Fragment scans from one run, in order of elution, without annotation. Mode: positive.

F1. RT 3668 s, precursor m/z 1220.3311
329.1471 11
363.6843 10
429.0309 9
586.7021 14
634.7930 8
797.1411 30
803.6776 12
813.0972 26
814.4286 45
826.8182 17
904.6462 100
905.3092 60
912.7263 13
918.2743 39
1077.7463 16
1185.3485 14
1201.8378 8
1202.8055 16

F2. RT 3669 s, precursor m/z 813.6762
184.0069 100
184.9549 13
795.7136 4
796.6738 22

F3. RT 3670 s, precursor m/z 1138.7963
632.7806 8
633.6544 20
634.6552 17
651.7410 3
652.9369 8
796.8816 3
813.7585 3
814.5577 4
816.5361 12
956.7941 3
957.8468 2
958.7659 22
975.6990 6
976.8088 9
1007.7026 2
1076.5641 5
1120.8104 100
1121.9072 2

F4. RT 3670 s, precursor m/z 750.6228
104.1066 1
124.9993 2
146.9809 3
184.0723 100
185.0758 25
186.0765 10
626.5807 29

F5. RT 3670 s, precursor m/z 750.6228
184.0453 50
185.0002 17
186.0188 8
364.1950 3
387.2812 2
427.0896 1
604.7098 2
609.6196 1
626.5972 100
627.6082 3
732.5316 2

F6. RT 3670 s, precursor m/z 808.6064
183.9692 45
185.0587 3
387.2778 12
388.2466 26
389.3010 18
392.2475 3
393.2998 5
420.2861 40
421.2834 67
422.2996 35
447.3322 4
625.5210 9
666.6462 3
667.6063 100
748.4860 3
749.4869 63
778.2015 4
790.5907 29

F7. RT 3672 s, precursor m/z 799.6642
183.9809 100
184.9778 11
631.6245 1
659.5718 7
741.4792 2
781.7701 2
782.7021 17

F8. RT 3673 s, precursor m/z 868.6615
184.0241 98
185.0217 24
186.0256 7
525.3812 3
526.4285 4
572.4075 1
630.6438 1
661.6509 3
683.6278 100
684.5367 2
685.6459 4
727.7383 2
750.6599 1
770.7208 2
792.7734 2
809.5497 20
810.6603 9
850.6863 6

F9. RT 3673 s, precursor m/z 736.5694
124.9992 3
184.0721 100
185.0758 24
186.0764 11
264.2665 4

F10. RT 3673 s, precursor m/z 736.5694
183.9903 100
184.9887 33
185.9554 12
264.2724 6
341.2259 2
426.4410 4
612.5851 22
638.5813 1
706.6182 2
718.6234 2

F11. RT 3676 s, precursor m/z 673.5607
201.1856 5
295.2161 5
296.2247 6
297.2420 5
313.2480 28
314.2245 36
315.2399 16
341.2592 29
342.2678 55
343.2787 29
369.3695 4
370.3720 5
371.3602 6
387.2699 16
388.2471 37
389.2735 28
654.9400 6
655.5889 100

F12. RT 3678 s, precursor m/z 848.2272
183.9839 14
207.0052 9
237.0305 100
237.7697 2
267.0021 2
311.0608 17
340.9558 7
355.0029 12
371.0586 13
385.0926 6
429.0835 11
445.0692 13
459.0969 5
503.1104 2
533.1260 5
707.5924 34
788.6204 9
789.6823 2

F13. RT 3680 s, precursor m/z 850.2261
163.0587 1
184.0722 50
185.0755 3
221.0770 1
223.0624 3
237.0778 100
238.0783 24
239.0746 24
311.0953 5
312.0974 3
313.0943 2
320.0896 1
355.0678 3
356.0697 1
357.0655 1

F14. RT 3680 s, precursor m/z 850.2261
183.9783 21
207.0133 8
236.9764 100
237.9874 30
238.9922 31
311.0862 8
313.0937 7
355.0509 11
356.0544 7
357.0767 8
371.1532 9
373.1135 8
431.1483 5
445.1711 5
446.1454 5
447.0948 6
708.5476 20
709.6611 52

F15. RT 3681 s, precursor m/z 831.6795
183.9916 100
185.0136 12
186.1243 4
446.4225 4
447.3519 5
465.4548 3
466.3330 4
467.3681 2
648.7031 3
690.6295 3
771.5739 3
772.5817 22
787.9789 3
788.7468 4
801.9927 2
803.0184 2
813.7544 32
823.0139 2

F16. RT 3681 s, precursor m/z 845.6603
184.0009 66
184.9558 3
460.4076 6
461.4285 7
465.4370 4
481.4103 5
492.4372 2
659.7621 7
660.6160 71
661.6581 4
662.7194 16
677.1226 5
704.6005 2
785.9691 4
786.5959 100
787.5175 5
802.6116 2
827.7046 37

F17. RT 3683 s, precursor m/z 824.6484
184.0112 100
185.0354 1
482.3909 1
641.5834 4
683.5840 75
684.3038 2
765.5583 14
795.3987 4
806.5095 1
816.0135 1

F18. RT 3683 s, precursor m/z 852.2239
124.9993 4
163.0596 3
184.0722 100
185.0765 6
223.0627 2
225.0544 2
237.0778 96
238.0785 45
239.0744 58
240.0755 11
241.0719 4
311.0982 3
312.0971 2
313.0911 4
355.0650 2
357.0637 4
668.5935 6
669.5933 4

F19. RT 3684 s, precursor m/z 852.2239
184.0040 41
207.0857 7
237.0074 100
238.0105 55
239.0089 75
240.0794 15
241.0387 11
311.0735 8
312.0843 8
313.1264 9
357.0953 8
373.0609 14
431.1045 9
447.1794 10
710.7205 14
711.6486 12
792.6927 63
793.6395 36

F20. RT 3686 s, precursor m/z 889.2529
104.1068 4
106.8842 4
146.9810 47
184.0723 100
184.1903 3
185.0774 6
271.0916 3
360.2603 3
389.0900 3
438.9805 4
504.3892 4
683.5953 11
684.5969 10
705.5770 31
706.5786 26
779.2129 3
829.5789 6
830.5696 8

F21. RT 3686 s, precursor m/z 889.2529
184.0982 4
705.5817 19
706.6531 14
829.5485 100
830.5663 67
870.6792 3
871.7722 4

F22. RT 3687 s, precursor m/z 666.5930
337.2958 4
338.2901 6
339.2287 6
340.3505 7
341.2530 5
366.2469 9
367.2766 9
368.3285 8
369.2682 13
395.2956 43
407.2969 9
547.4724 26
561.4991 7
610.3461 4
631.5673 90
632.3976 4
648.6664 22
649.5677 100

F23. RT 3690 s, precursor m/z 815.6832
104.1066 1
124.9994 4
184.0723 100
185.0759 28
186.0766 18
187.0802 2

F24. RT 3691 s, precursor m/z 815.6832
184.0264 100
185.0180 39
186.0148 23
187.0668 2
631.6641 1
757.6779 3
773.5706 2
796.8890 1
797.7944 2
798.7234 35
799.6127 1

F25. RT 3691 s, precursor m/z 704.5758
184.0126 3
405.3029 1
406.3571 2
407.3080 21
408.3078 28
409.3463 4
410.2964 4
433.3702 1
572.5457 2
576.5314 1
599.5312 4
600.4968 39
670.5571 6
688.5234 100
689.3846 2

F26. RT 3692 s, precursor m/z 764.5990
183.9781 100
185.0075 30
185.9787 10
266.3219 1
294.2391 4
378.2687 1
465.2917 1
525.3611 1
526.3951 1
623.5015 25
640.6266 3
665.6337 1
705.6437 2
746.5195 4

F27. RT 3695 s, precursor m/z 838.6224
183.9898 71
652.6906 2
653.5305 54
654.5141 2
655.6118 7
697.5735 19
761.6117 3
778.5348 25
779.5958 100
780.6665 5
791.6379 1
795.4677 2
809.3530 1
820.7769 3

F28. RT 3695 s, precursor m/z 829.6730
184.0324 100
184.9392 6
465.3443 15
645.7687 1
646.6501 5
688.6531 1
705.6997 3
769.6149 1
770.6390 24
786.5688 6
799.7432 1
811.6671 26
812.6012 1
820.9484 1

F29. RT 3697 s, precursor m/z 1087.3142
266.9898 12
280.9794 16
282.0084 12
283.0071 10
341.0603 18
355.1299 41
356.0995 30
357.1503 26
429.1102 54
430.0453 32
431.0237 37
503.1866 26
505.0624 30
578.4731 9
1023.1923 13
1038.4453 54
1039.2589 100
1053.3854 35

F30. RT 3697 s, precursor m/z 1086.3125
266.9970 6
281.0423 17
324.9686 4
341.0078 20
355.0316 76
355.7834 4
371.0740 7
414.9680 3
429.0693 52
445.0248 16
503.0839 47
504.0989 3
577.2627 10
1021.3274 6
1037.1810 100
1051.2374 41
1067.8905 5
1068.9442 3

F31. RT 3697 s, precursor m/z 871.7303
146.9805 6
164.0078 10
184.0722 100
185.0747 11
271.1539 5
303.0280 5
349.7277 4
356.7941 4
474.3516 4
494.2914 4
667.2943 4
686.6070 10
688.5577 8
700.5660 4
708.5990 9
730.5768 22
752.5610 5
812.5606 9

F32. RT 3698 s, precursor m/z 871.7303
184.1191 6
504.6099 3
573.4589 8
685.7419 10
686.6445 100
688.3325 6
730.6981 19
731.5576 11
752.6431 4
811.7440 13
812.6827 67
813.6705 21
827.8040 3
828.6016 31
829.6013 11
853.7616 15
854.6519 4
871.7216 8

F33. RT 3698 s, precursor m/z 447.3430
83.1170 2
85.0978 19
99.0822 18
141.0448 65
148.9683 5
166.9402 1
184.0768 2
289.0459 100
289.8323 1
307.2049 34
418.3036 2
429.4785 3
431.0442 10

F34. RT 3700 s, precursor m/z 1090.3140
281.0766 10
282.9650 9
355.0159 35
356.1238 22
357.0862 34
358.0367 7
428.9516 13
430.0672 11
431.0048 37
432.0135 7
503.0100 7
504.0632 12
505.1663 28
579.0293 6
803.1211 7
1040.3124 27
1041.2579 100
1055.2612 24

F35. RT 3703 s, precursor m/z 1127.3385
340.8569 7
415.0239 7
428.1127 3
429.0078 13
480.3762 21
498.4313 100
499.3747 23
518.3358 15
629.6340 7
777.1577 9
839.8639 21
849.8446 11
852.1168 15
866.7308 21
1008.8008 15
1068.9747 7
1092.2465 9

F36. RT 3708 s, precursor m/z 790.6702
184.0095 100
184.9957 24
186.0156 13
187.0666 2
237.0890 1
524.3472 1
605.5806 6
649.7181 3
747.5266 1
772.6794 13

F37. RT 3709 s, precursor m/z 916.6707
184.0609 99
550.4443 36
552.3838 12
568.3309 14
588.4155 15
604.3508 17
606.4989 36
632.4683 10
731.6324 100
732.6418 23
733.6959 46
851.5634 15
856.6028 84
857.6188 83
858.6868 16
881.5481 9
898.7230 47
916.6735 33

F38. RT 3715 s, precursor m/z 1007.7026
405.3466 13
571.3573 8
682.6703 12
683.7819 14
725.7819 7
750.6200 6
785.5430 8
822.7836 10
824.6600 100
839.6198 6
849.8940 5
861.8969 8
928.4187 12
944.7797 8
948.6309 11
953.7947 6
989.9041 23
991.3810 5

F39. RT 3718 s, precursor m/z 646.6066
175.1684 2
264.3214 2
271.2020 7
287.2461 3
288.2464 3
289.1829 32
290.0700 3
307.2258 3
341.2532 34
342.4124 4
345.2604 11
363.3177 21
379.2163 4
555.5884 8
573.7701 3
628.6198 100
629.5566 61
630.5486 2

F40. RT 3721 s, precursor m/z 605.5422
263.2626 3
264.2006 4
265.1812 7
271.1678 7
289.1975 24
291.1905 3
345.2701 6
347.3836 4
363.2376 34
364.3124 3
365.2813 83
381.2706 5
495.4825 9
513.5004 57
531.5221 10
586.6333 34
587.5607 100
588.4385 4

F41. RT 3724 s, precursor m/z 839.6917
184.0317 100
185.0054 12
655.6178 14
657.7327 2
699.7231 2
780.7096 3
781.6626 11
811.7573 1
822.7095 25

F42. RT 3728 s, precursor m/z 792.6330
124.9990 2
184.0721 100
185.0756 23
186.0764 11
792.6373 1

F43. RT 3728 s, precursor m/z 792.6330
184.0157 100
185.0177 32
186.0507 16
264.3261 2
406.4548 1
493.4371 1
519.6213 2
605.7912 2
606.8334 3
607.6766 7
612.6497 4
630.7365 1
650.6267 1
651.6006 44
652.5480 2
668.6876 3
749.5979 2
774.7069 6

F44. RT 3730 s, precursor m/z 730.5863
183.9750 7
312.1775 5
339.2328 12
364.2281 31
367.2971 9
383.2873 14
384.2764 27
385.2997 17
392.2721 48
407.3011 10
433.2974 16
435.2916 17
589.5331 4
597.4613 24
625.4990 19
695.5388 8
712.6211 12
713.5588 100

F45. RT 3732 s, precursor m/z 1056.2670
250.8985 12
264.9623 5
266.9521 22
281.0532 29
297.0688 4
324.9306 13
340.9656 61
341.7474 3
354.9590 71
371.0057 100
429.0446 44
445.0414 79
503.0796 15
519.0952 25
593.0609 5
800.9872 4
831.7146 4
1038.1948 6

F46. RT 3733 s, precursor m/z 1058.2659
267.0297 36
268.0216 25
281.0227 66
340.9442 28
341.9716 24
343.0472 25
355.0790 100
355.9574 39
357.0639 58
371.0626 98
372.0456 66
373.0609 36
429.1394 38
430.2400 32
431.2699 32
445.1765 58
446.1013 29
447.1301 27

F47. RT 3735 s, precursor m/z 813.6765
184.0260 100
184.9962 11
737.6434 1
795.7855 5
796.6818 21

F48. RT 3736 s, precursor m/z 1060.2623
268.0095 41
341.0027 32
342.9690 60
355.0930 62
356.1222 52
357.0060 83
358.1548 38
359.0094 28
371.1610 71
372.0663 61
373.0800 100
374.3385 32
431.0768 57
445.1861 32
446.1004 46
447.1421 91
448.1227 28
1042.9183 39

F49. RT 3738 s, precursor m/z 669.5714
268.2396 2
283.2918 3
369.3793 2
371.1569 3
383.3774 6
385.2740 9
386.2113 5
397.1654 8
425.3405 4
523.4633 4
537.5037 2
577.5118 5
627.4802 3
634.6543 10
640.4072 3
651.9593 7
652.6407 100
653.5529 23

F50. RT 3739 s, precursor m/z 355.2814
95.0747 22
97.0913 17
103.0698 23
109.0907 19
111.1163 9
123.1065 20
125.0614 8
137.1499 15
151.1390 7
175.0990 9
176.1155 9
211.1523 80
221.2393 8
239.2030 100
266.9704 24
267.9360 6
299.3322 9
338.2364 9

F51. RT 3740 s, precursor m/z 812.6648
183.9822 29
184.9956 3
620.6904 3
627.5564 4
629.6094 9
630.6007 8
631.6273 15
632.6324 48
633.6285 3
634.7241 4
649.6875 8
650.6824 20
752.6533 17
753.5787 100
754.5381 4
782.4645 2
783.1538 2
794.6733 4

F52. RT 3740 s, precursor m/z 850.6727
184.0205 14
709.6033 100
710.3793 3
791.5751 2

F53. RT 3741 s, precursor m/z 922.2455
207.0292 6
237.0118 100
281.0008 5
311.0375 16
341.0538 4
355.0300 13
371.0679 10
385.1605 6
429.1184 8
445.1774 5
459.1088 6
503.1809 3
519.1304 3
533.0511 5
607.1155 5
737.7208 4
863.6689 3
904.8495 3

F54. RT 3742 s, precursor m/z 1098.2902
472.4628 26
490.3139 23
492.3624 19
535.4569 16
607.6208 42
722.8320 27
800.0623 24
828.9822 21
842.5958 16
870.7373 21
916.6683 59
1040.6603 38
1042.4347 24
1046.4034 64
1063.0823 34
1064.1184 24
1067.0111 39
1081.1405 100

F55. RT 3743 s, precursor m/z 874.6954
184.0095 29
184.9420 3
355.1026 4
653.1570 4
687.7635 5
688.6476 4
689.6794 100
732.8899 6
733.6326 96
734.7358 3
754.9532 2
814.7174 3
815.5663 32
816.6805 51
831.6489 9
844.4856 5
856.6830 14
857.6947 3

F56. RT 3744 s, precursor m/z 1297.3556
267.9627 19
343.9237 6
356.1914 23
429.0550 6
430.2792 5
749.5281 11
877.3480 19
1045.5681 20
1237.8201 27
1245.5784 11
1260.9451 4
1262.2531 100
1279.8557 11

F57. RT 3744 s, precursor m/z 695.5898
166.8503 19
172.8635 16
184.0714 100
203.0691 17
248.2414 16
258.9232 20
375.8773 16
467.4962 18
496.4361 18

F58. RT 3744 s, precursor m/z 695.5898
184.0695 15
355.2929 18
357.2111 14
385.3130 15
396.3277 33
409.4035 17
411.3118 16
413.3109 23
439.3526 55
571.5061 64
590.5399 37
596.6205 19
604.5372 50
660.6441 25
676.7130 59
677.5826 100
678.5327 89
686.3559 22

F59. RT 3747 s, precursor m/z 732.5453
183.9910 100
364.2087 16
365.2268 2
369.3860 5
392.3138 2
393.3699 3
394.3244 2
420.2970 3
496.3119 1
591.5391 10
714.5598 7
715.6754 4

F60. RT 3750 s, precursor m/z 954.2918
91.0794 5
183.1979 4
189.2210 5
194.9996 5
237.0779 100
238.0778 23
239.0746 18
241.1227 6
284.3275 5
299.2576 5
300.0521 4
360.3617 5
462.9907 5
688.9540 5
731.8007 5
760.1506 4
760.1989 4
916.3585 6

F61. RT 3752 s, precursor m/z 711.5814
294.3056 10
347.3656 10
395.3297 16
396.3745 13
423.6670 13
424.4503 19
427.2669 12
431.4672 18
454.4699 35
455.3889 66
457.1992 16
565.6488 100
587.5774 91
591.7006 17
652.4677 15
666.5408 15
693.6415 37
694.6757 24

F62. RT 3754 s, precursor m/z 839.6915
184.0200 69
184.8450 2
654.6206 7
655.6262 1
656.5776 12
698.6901 5
762.3976 1
779.5654 15
780.5728 100
781.4030 4
821.6621 20

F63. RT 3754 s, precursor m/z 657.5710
95.0844 18
125.1118 13
160.1139 14
238.2228 23
264.8543 15
356.2837 19
357.2891 27
358.2931 21
382.3015 71
383.3030 100
384.3104 61
385.3202 62
386.3227 28
460.8347 18
551.4944 39
552.4940 86
580.5219 26
639.4456 17

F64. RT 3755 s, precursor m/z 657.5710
355.3285 9
356.2558 17
357.2855 21
358.2659 10
381.2974 19
382.3092 53
383.2759 84
384.2877 68
385.2793 33
386.2831 19
410.3574 8
411.3930 13
550.5248 16
551.5039 38
552.4988 100
580.5198 40
640.5681 34
657.5666 8

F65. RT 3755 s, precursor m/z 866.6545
183.9637 100
524.4713 1
681.5820 17
683.6826 4
706.6406 2
725.7209 3
779.5880 2
806.7084 3
807.5751 20
808.6826 5
836.6387 2
848.8010 4

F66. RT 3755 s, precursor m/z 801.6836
184.0163 100
184.9557 15
185.9444 1
633.5819 1
640.7098 2
659.6749 1
660.5790 2
661.6249 19
678.7566 2
743.5007 1
759.6240 2
784.7125 19

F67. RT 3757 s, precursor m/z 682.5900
381.2453 38
382.2575 75
383.2755 71
384.3429 33
385.3647 22
409.2656 52
410.3444 100
411.3102 96
436.2972 17
437.3917 25
548.4625 33
549.4486 98
576.4642 22
577.4894 100
605.5520 15
664.6076 26
665.5489 75
682.5988 24

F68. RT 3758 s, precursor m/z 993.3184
340.1014 15
355.0988 22
358.2862 24
384.0549 18
386.2178 62
418.1491 23
631.6038 20
652.3508 18
698.0886 18
764.9241 15
809.8053 23
810.6388 100
830.7601 23
861.0952 21
947.9908 24
961.7970 19
974.6790 37
976.0375 48

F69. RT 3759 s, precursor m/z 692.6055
97.9371 6
124.9935 7
151.0783 7
173.9944 7
184.0721 100
196.0113 7
261.2162 8
317.2574 8
341.3041 11
342.3056 20
343.3067 10
397.3297 28
419.3113 18
528.4619 8
573.4834 14
587.4987 16
674.6359 13
692.6058 13

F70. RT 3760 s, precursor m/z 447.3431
83.1042 1
85.0792 13
99.0795 15
141.0431 63
148.9820 5
289.0469 100
289.8802 2
307.1799 34
321.1494 1
349.3459 1
350.3146 1
418.3124 3
429.3089 2
430.9436 6

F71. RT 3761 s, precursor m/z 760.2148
149.0440 80
167.0546 29
184.0721 81
221.0828 36
225.0412 37
281.0494 47
283.0471 21
299.0598 100
300.0604 40
301.0573 53
343.0146 23
355.0683 29
357.0665 28
359.0264 63
360.0264 26
361.0242 47
415.0336 31
417.0325 39

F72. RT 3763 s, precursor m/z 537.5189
99.1242 8
137.0479 5
141.1462 21
151.1644 2
155.1078 18
165.1515 7
169.1737 17
179.1593 4
183.1495 6
193.2224 2
207.2429 3
225.1613 41
239.1870 17
281.2251 100
297.3496 39
504.1615 3
520.0034 27
521.1937 2

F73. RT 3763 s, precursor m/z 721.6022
183.9529 100
184.9945 12
185.9995 3
355.3145 2
367.2325 1
411.2449 5
423.2788 2
437.4948 1
497.4745 1
552.7501 3
578.5267 2
597.6542 2
598.5032 3
602.4870 4
647.6860 2
686.7247 2
703.6066 6
704.6270 8

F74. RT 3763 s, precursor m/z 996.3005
222.9813 5
251.0731 8
266.9785 25
268.8449 6
280.9830 35
283.3525 5
324.9646 14
341.0189 54
355.0245 87
371.0505 81
372.3097 4
429.0804 59
445.1552 100
503.1096 21
519.1569 19
813.6471 84
838.4911 4
978.9319 6

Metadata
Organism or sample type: Mus musculus
Preparation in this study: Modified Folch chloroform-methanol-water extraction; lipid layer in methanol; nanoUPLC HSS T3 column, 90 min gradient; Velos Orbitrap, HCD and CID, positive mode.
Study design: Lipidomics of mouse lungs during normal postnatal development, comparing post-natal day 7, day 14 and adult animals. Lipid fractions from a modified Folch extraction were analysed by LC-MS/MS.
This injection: method: LC-MS/MS lipidomics, HSS T3 column, Velos Orbitrap, positive mode; strain: C57BL/6J; material: lung
Title: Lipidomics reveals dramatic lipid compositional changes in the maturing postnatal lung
